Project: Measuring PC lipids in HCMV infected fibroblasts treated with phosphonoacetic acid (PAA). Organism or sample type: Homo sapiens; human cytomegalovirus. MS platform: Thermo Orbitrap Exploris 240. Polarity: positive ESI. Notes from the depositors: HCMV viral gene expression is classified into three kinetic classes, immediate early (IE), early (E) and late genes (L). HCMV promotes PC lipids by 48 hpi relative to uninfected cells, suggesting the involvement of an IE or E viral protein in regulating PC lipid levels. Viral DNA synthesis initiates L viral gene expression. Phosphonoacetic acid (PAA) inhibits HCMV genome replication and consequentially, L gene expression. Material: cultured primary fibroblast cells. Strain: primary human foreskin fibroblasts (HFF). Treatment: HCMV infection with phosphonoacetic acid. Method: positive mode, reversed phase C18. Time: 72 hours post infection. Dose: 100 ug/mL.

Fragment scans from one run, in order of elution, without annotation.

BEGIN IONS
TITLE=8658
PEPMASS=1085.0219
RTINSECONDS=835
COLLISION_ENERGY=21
1085.0204 100
930.5411 10
202.0291 9
249.1104 9
336.7467 9
433.8261 9
396.1883 9
118.1064 8
END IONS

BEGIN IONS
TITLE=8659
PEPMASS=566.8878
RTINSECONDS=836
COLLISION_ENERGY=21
282.2793 100
311.3134 79
430.9156 74
300.3091 70
158.9642 63
283.2824 54
327.3363 53
299.3057 50
310.3300 50
282.2980 43
281.2955 41
309.3260 40
328.3394 39
310.3092 32
END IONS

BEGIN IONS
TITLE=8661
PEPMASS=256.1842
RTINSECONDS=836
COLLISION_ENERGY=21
256.1840 100
194.0093 5
125.1073 1
102.0912 1
END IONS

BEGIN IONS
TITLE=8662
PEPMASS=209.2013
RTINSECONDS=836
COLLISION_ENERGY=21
209.2010 100
149.0233 4
203.0854 1
167.0336 1
END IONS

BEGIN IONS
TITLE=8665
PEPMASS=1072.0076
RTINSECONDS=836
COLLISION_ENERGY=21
1072.0081 100
233.7664 12
343.0687 11
898.8466 11
483.8861 11
450.3134 11
854.1289 10
572.7302 10
311.7227 10
244.2663 10
548.0653 10
118.0881 9
END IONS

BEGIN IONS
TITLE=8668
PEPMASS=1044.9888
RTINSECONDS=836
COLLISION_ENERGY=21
474.7890 100
181.1662 91
554.5465 86
350.8354 86
225.0127 85
139.1653 84
159.1047 84
264.0609 78
END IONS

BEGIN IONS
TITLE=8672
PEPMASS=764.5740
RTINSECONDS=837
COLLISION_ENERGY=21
102.1277 100
764.5740 36
663.4534 1
607.3912 1
END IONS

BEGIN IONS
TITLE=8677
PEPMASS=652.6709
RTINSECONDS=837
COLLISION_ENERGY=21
88.1121 100
652.6696 32
565.5635 14
194.1115 9
142.8848 9
223.0707 8
80.9620 8
END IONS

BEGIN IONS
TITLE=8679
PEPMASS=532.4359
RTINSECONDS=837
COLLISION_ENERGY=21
142.1226 100
424.0055 29
265.2349 28
69.0337 28
262.8858 28
326.7706 27
234.9840 25
END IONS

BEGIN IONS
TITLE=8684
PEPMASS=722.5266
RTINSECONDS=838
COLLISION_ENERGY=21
722.5269 100
663.4530 35
607.3898 25
551.3281 21
495.2669 13
443.6765 3
195.0609 2
627.4396 2
243.0719 2
506.8473 2
291.1181 2
END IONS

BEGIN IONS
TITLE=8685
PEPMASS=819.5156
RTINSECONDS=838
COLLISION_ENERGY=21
156.1748 100
220.2310 94
692.0803 89
784.0259 85
224.8053 80
159.9464 75
188.7876 71
END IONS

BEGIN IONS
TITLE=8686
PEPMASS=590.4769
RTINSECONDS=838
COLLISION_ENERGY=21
102.1276 100
219.2097 17
435.1365 14
92.9783 13
179.9883 13
77.8864 13
END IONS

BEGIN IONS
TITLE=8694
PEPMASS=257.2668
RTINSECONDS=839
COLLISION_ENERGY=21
257.2669 100
195.0129 2
213.2374 1
196.0061 1
59.8956 1
173.8554 1
83.9284 1
177.8163 1
99.1195 1
234.1559 1
93.9396 1
146.0045 1
138.0702 1
END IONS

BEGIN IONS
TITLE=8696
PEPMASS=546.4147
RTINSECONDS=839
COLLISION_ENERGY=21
156.1387 100
135.1493 35
END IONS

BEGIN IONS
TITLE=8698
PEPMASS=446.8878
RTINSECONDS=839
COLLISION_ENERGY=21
174.9381 100
149.0237 58
313.3235 42
302.8399 40
85.1221 39
129.8881 38
109.1191 36
END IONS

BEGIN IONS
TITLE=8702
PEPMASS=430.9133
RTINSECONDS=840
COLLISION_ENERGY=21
158.9640 100
430.9148 19
64.9774 13
60.0808 9
98.9842 7
281.2153 3
230.0418 3
288.3236 3
255.9311 3
231.2576 3
END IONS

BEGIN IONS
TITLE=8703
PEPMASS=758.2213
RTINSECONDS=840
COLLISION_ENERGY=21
758.2210 100
299.0620 26
359.0287 16
355.0689 15
429.0874 13
415.0359 11
281.0514 10
341.0182 9
503.1072 9
221.0845 7
149.0448 6
239.0945 5
285.0090 3
184.0730 3
END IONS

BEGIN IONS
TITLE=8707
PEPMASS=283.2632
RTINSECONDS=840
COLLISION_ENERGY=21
283.2629 100
133.0858 8
89.0595 6
104.0156 6
217.7971 6
END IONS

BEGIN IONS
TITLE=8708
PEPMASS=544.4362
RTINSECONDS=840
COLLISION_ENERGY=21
158.9643 100
461.8032 78
107.9502 69
91.9784 69
144.8888 69
279.1235 64
403.3678 63
END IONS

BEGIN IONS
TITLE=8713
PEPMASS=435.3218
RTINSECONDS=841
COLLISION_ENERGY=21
435.3261 100
61.0193 37
109.0348 32
154.9225 32
164.8616 30
179.1161 29
324.0291 29
198.1243 28
112.9769 28
END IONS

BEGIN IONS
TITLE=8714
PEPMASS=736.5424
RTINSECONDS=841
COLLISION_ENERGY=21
736.5422 100
607.3898 15
663.4524 10
495.2661 6
551.3306 5
266.9294 3
362.2566 3
148.1202 3
123.0374 3
86.1226 2
END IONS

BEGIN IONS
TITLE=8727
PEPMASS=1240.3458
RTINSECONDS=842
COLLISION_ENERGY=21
1240.3433 100
355.0706 85
221.0842 57
299.0626 40
281.0501 37
356.0703 37
359.0291 32
429.0868 30
828.7846 26
950.4872 26
223.0641 25
411.0713 23
195.9977 22
173.8560 22
END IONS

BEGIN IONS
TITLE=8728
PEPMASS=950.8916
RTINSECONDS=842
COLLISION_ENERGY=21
651.6080 100
649.5922 57
950.8922 40
623.5735 30
359.7451 14
472.4750 13
420.1452 12
851.2729 12
213.1286 12
572.2847 12
345.1930 11
396.3743 11
418.1998 11
103.9859 11
END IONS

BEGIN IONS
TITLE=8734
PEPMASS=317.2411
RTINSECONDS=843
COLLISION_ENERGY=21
102.1277 100
123.9493 8
END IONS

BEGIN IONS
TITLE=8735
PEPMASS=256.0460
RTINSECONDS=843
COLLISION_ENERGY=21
256.0460 100
194.0092 68
125.1073 11
END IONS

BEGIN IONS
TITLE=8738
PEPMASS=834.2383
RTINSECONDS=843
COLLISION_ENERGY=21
834.2380 100
355.0707 22
172.1697 18
357.0670 13
747.4895 10
221.0839 10
239.0949 8
281.0512 8
744.5322 8
243.7878 7
233.9367 7
437.6601 7
782.6697 7
590.8682 6
END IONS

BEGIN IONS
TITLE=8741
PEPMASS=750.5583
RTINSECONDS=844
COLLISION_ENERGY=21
88.1120 100
750.5579 55
663.4528 1
607.3916 1
551.3271 1
END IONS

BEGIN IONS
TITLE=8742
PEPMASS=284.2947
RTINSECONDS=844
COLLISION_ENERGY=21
284.2946 100
284.0563 2
END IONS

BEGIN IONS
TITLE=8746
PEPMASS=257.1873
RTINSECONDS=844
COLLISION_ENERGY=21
257.1875 100
195.0122 4
126.1107 1
208.1897 1
125.1071 1
91.9259 1
60.9943 1
END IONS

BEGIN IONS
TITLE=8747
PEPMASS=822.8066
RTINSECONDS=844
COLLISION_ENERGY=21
822.8154 100
202.1056 24
142.1223 23
129.0878 20
816.7794 20
91.1134 19
END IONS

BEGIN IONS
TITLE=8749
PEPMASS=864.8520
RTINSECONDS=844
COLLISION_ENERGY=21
102.1277 100
864.8528 4
184.1701 4
752.2509 2
783.0785 2
443.2078 2
255.8026 2
202.1803 2
604.0149 2
204.2236 2
284.1001 2
120.1383 2
END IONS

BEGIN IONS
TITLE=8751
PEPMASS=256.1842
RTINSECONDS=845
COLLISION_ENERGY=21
256.1840 100
194.0093 4
125.1073 1
88.0757 1
END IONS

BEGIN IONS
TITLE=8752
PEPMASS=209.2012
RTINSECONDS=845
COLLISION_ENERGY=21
209.2010 100
149.0233 4
167.0340 1
END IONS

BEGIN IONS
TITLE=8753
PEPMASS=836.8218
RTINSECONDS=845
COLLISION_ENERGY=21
609.4833 100
410.7080 92
90.0847 89
654.1340 88
770.0104 83
END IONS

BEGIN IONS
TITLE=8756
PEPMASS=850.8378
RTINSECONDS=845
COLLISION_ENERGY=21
577.5175 100
481.5169 75
352.9418 71
643.6229 71
551.5082 70
148.1395 65
219.2339 64
221.8234 62
396.1076 61
476.2574 58
END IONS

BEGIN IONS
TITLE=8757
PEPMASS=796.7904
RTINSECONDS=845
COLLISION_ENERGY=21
130.4638 100
128.2533 98
110.5913 96
229.6013 94
87.3357 93
100.3123 93
109.9596 93
191.0912 90
99.4101 88
202.6592 83
END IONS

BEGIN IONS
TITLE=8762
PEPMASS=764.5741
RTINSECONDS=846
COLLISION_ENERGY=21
102.1277 100
764.5743 32
607.3909 1
END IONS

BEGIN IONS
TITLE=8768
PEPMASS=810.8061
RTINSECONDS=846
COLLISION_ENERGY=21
88.0257 100
660.3251 95
384.2457 90
457.3234 88
END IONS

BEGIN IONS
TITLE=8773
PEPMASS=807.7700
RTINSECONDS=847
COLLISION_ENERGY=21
137.0974 100
210.3799 97
182.2959 94
92.7919 91
803.8042 91
281.3251 90
END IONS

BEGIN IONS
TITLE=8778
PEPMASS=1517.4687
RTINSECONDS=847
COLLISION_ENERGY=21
369.3517 100
539.6680 27
370.3550 26
1377.2635 24
212.8928 24
576.4241 23
241.7528 22
522.6104 21
END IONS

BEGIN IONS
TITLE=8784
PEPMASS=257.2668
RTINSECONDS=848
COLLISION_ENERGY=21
257.2668 100
195.0127 3
196.0052 2
158.0839 1
159.8586 1
85.0586 1
END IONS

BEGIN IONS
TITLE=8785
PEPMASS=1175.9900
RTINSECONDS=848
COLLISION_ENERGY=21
413.2666 100
414.2689 4
482.3193 4
502.2668 4
204.1291 3
261.8961 3
172.2000 3
END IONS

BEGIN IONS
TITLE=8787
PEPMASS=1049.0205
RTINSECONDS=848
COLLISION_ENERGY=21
1049.0194 100
730.8152 10
857.3248 9
217.8006 8
END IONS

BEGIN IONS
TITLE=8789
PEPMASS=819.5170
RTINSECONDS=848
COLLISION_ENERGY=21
566.2589 100
239.0365 96
112.8920 96
END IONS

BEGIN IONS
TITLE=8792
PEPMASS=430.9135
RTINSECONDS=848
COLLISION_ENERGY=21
158.9641 100
430.9164 15
64.9775 10
60.0809 8
320.9195 4
71.9532 3
137.1265 3
END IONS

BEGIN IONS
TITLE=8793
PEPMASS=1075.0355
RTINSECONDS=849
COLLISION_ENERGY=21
1075.0343 100
685.4370 11
114.8418 4
857.9384 4
546.0469 4
227.9805 4
254.3067 4
768.8003 4
300.3429 4
646.1093 4
128.9533 4
434.0321 3
END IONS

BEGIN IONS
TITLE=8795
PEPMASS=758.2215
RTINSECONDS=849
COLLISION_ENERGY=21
758.2217 100
299.0614 47
281.0519 17
359.0299 17
149.0448 15
429.0883 14
503.1073 14
415.0366 13
355.0701 11
225.0428 8
341.0177 7
239.0958 6
184.0738 5
167.0555 4
END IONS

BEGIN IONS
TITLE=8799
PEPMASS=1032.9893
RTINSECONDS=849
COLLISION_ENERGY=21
1032.9888 100
539.8913 3
236.7944 3
760.8187 3
383.1093 3
313.1537 2
END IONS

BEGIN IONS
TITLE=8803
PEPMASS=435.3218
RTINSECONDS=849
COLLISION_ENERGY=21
435.3264 100
217.0572 28
331.0327 28
315.9336 26
END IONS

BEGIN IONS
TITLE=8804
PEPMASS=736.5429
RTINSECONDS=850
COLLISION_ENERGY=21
736.5422 100
663.4555 15
607.3900 10
551.3274 9
495.2638 4
713.9420 3
88.1119 3
230.1192 3
449.4662 3
90.8954 3
END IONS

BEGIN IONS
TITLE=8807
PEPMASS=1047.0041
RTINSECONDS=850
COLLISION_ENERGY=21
1047.0093 100
463.1766 5
942.2687 5
183.7861 5
371.9562 5
END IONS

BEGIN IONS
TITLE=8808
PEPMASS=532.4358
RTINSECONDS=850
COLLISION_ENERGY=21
142.1226 100
265.2661 43
460.9637 42
256.2445 39
79.0082 39
90.8722 37
241.9090 36
62.0575 35
69.8917 32
END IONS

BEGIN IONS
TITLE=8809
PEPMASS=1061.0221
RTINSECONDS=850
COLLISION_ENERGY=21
1061.0178 100
1056.5063 6
547.9144 5
234.8945 5
243.9589 5
152.8472 5
617.4437 5
509.0457 4
END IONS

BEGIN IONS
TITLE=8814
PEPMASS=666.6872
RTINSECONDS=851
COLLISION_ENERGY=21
102.1277 100
666.6887 22
565.5662 15
610.3978 5
76.9326 5
107.8528 4
579.9477 4
299.8622 4
636.4216 4
443.3053 4
309.9266 4
END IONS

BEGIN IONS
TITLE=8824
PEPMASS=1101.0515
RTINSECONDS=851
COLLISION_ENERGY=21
1101.0519 100
812.5054 5
298.8009 4
543.6986 4
235.9848 4
324.2993 4
120.8889 4
402.6779 3
END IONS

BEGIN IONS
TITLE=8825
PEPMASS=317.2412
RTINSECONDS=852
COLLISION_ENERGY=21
102.1277 100
299.1628 11
74.9199 10
84.9548 9
98.1195 8
174.0339 8
57.0151 8
END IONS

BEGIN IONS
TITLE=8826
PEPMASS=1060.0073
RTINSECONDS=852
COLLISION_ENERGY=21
1060.0077 100
566.5710 5
1004.0688 5
572.8849 5
264.2234 4
150.9978 4
END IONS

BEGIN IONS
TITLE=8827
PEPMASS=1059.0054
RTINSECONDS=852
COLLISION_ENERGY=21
1059.0048 100
571.7285 3
838.8050 3
920.5900 3
606.1321 3
732.5371 3
161.9161 3
242.8852 3
644.2812 3
405.8631 3
388.9554 3
218.9578 3
148.1938 3
269.0326 3
END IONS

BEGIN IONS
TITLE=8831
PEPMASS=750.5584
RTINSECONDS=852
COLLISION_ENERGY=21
88.1120 100
750.5579 53
663.4510 2
607.3926 1
END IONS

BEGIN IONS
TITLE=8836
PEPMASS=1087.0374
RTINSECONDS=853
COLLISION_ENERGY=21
1087.0348 100
635.8001 8
727.1895 8
628.9420 7
890.6257 7
328.8977 6
206.0576 6
290.0258 6
END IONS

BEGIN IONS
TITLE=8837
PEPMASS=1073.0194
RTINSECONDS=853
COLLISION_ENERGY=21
1073.0198 100
348.0016 6
308.2122 6
184.0403 6
984.5172 5
243.1248 5
123.0772 5
END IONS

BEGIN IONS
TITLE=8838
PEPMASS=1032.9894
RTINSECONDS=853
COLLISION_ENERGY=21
158.9638 100
474.3683 94
558.5424 77
803.6254 74
191.9125 73
113.9265 71
270.3112 70
164.9502 69
182.9674 66
END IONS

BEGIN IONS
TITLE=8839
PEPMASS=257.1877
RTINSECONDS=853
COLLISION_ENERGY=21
257.1874 100
195.0124 4
65.9587 1
107.9012 1
224.9971 1
53.9382 1
65.9447 1
121.1123 1
END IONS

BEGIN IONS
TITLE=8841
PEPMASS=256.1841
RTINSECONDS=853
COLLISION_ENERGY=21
256.1842 100
194.0094 4
125.1074 1
157.0793 1
END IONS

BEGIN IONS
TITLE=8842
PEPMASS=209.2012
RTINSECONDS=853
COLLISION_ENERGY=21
209.2010 100
149.0232 4
167.0340 1
END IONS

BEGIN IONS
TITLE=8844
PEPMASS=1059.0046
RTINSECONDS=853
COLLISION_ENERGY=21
624.8419 100
288.0581 97
642.0583 84
113.8520 81
170.8177 80
END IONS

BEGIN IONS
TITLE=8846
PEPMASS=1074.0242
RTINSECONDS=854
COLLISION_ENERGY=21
1074.0223 100
203.0853 30
914.0947 9
491.8519 8
434.7078 7
746.6656 7
691.7601 6
201.0445 6
END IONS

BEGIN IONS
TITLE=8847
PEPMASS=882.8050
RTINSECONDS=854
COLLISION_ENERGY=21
369.3505 100
882.8061 26
642.0606 13
834.5573 13
269.0425 13
494.2932 12
308.1088 12
286.8269 12
122.9848 11
282.9388 11
END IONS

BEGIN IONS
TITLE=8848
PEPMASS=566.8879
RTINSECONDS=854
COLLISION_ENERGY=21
430.9138 100
158.9642 90
299.3055 67
328.3405 57
283.2837 55
300.3095 55
310.3103 54
281.2954 54
282.2795 47
327.3376 45
309.3264 33
124.0835 30
311.3135 30
61.0316 29
END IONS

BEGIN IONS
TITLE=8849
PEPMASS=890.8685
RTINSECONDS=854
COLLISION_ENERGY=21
102.1279 100
311.2948 63
606.6195 55
872.5646 41
593.9945 41
102.1077 36
321.1014 35
322.7410 33
125.1309 33
107.0236 33
100.8883 32
END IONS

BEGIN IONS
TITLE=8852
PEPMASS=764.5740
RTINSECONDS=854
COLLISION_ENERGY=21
102.1277 100
764.5743 37
607.3890 2
663.4531 1
END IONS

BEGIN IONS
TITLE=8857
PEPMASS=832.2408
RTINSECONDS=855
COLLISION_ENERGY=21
832.2371 100
355.0699 56
221.0843 18
299.0620 17
369.3499 14
149.0450 11
415.0363 10
281.0515 10
170.1901 10
359.0280 9
429.0907 9
239.0952 9
681.3923 7
214.1125 7
END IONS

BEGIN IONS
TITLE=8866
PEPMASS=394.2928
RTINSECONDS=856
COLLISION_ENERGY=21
209.1175 100
394.2978 74
149.0233 73
150.0268 55
379.7247 49
100.9613 47
151.0282 45
148.9773 43
END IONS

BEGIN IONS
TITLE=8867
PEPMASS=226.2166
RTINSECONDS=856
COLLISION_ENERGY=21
226.2166 100
126.1277 7
154.1592 6
166.1589 5
86.0964 5
100.1121 4
94.9254 3
184.1702 2
103.1309 2
55.9744 2
102.1187 2
END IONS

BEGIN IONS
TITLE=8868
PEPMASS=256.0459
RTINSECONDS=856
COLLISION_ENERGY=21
256.0461 100
194.0093 63
88.0757 9
125.1072 9
END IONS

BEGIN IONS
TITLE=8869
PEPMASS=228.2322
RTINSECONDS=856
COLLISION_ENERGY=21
228.2321 100
168.1747 14
END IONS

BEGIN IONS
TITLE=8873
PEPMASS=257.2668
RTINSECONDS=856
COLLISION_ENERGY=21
257.2668 100
196.0052 2
195.0121 2
194.0099 1
82.0687 1
112.9099 1
56.9864 1
END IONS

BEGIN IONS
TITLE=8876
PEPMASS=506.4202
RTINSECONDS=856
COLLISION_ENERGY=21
102.1279 100
88.1121 89
506.4182 73
116.1071 67
328.9333 58
END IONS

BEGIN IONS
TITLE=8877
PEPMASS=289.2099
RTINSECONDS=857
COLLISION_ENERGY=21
88.1120 100
248.0259 15
234.2718 14
271.7636 13
62.9145 13
END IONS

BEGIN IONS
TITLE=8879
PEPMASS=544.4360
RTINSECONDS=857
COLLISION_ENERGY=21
158.9641 100
172.1395 70
302.2993 66
227.0833 66
95.9766 65
481.4435 65
528.1417 58
151.1405 56
END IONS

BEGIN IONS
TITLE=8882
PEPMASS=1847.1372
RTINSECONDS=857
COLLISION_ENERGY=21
153.8952 100
1831.9078 99
482.9234 89
438.9654 88
207.5776 80
262.3078 79
END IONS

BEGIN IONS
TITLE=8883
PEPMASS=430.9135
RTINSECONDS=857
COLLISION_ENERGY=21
158.9640 100
430.9159 16
64.9775 12
60.0808 9
98.9843 7
311.2937 5
294.9402 4
208.9522 4
284.2660 4
309.3326 3
213.9048 3
156.1489 3
426.8746 3
163.0275 3
END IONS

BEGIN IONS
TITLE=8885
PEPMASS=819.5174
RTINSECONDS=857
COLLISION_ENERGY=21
356.7680 100
290.2214 99
301.3614 94
576.5689 90
446.7021 83
END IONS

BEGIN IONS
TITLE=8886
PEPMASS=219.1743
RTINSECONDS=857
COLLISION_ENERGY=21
219.1743 100
117.9751 2
103.0227 2
79.9691 2
83.8907 2
96.0014 2
END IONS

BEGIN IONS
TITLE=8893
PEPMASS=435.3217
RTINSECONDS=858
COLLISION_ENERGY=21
435.3246 100
164.0034 30
250.2718 26
292.8819 26
84.0634 23
END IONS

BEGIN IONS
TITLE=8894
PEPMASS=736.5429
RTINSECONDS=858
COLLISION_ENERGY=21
736.5419 100
607.3915 11
663.4528 9
551.3284 7
473.3209 3
613.0937 3
98.1008 3
203.9747 3
153.9866 3
125.1265 2
120.9756 2
289.8837 2
END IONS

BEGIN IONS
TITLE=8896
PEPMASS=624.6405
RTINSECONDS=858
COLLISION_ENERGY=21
88.1120 100
624.6359 60
565.5649 19
352.8983 11
295.1025 10
299.3065 10
537.5331 9
225.0437 9
80.9479 8
373.1370 7
376.9784 7
452.7018 7
221.0839 6
292.1472 6
END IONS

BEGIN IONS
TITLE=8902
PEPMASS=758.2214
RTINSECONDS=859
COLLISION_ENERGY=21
758.2213 100
299.0616 31
355.0703 16
359.0281 15
429.0883 15
415.0353 13
503.1083 13
281.0516 12
341.0179 11
239.0955 8
221.0845 7
149.0447 7
184.0737 6
225.0426 4
END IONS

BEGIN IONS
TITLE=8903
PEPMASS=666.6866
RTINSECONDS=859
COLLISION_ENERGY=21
102.1277 100
666.6919 22
565.5665 18
610.4022 9
593.5983 8
104.0332 6
621.2819 5
195.0110 5
143.1461 5
232.9665 5
96.1047 5
552.5203 5
123.0136 5
131.0877 5
END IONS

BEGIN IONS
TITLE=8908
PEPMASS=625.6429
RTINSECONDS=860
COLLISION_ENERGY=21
88.1120 100
625.6387 73
513.2570 53
538.5408 23
569.3184 23
566.5662 22
431.9386 17
221.0849 16
338.3470 15
END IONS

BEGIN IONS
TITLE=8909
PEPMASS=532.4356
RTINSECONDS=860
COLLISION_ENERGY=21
142.1226 100
470.8334 24
64.9812 24
504.0642 23
73.9223 22
380.6501 22
END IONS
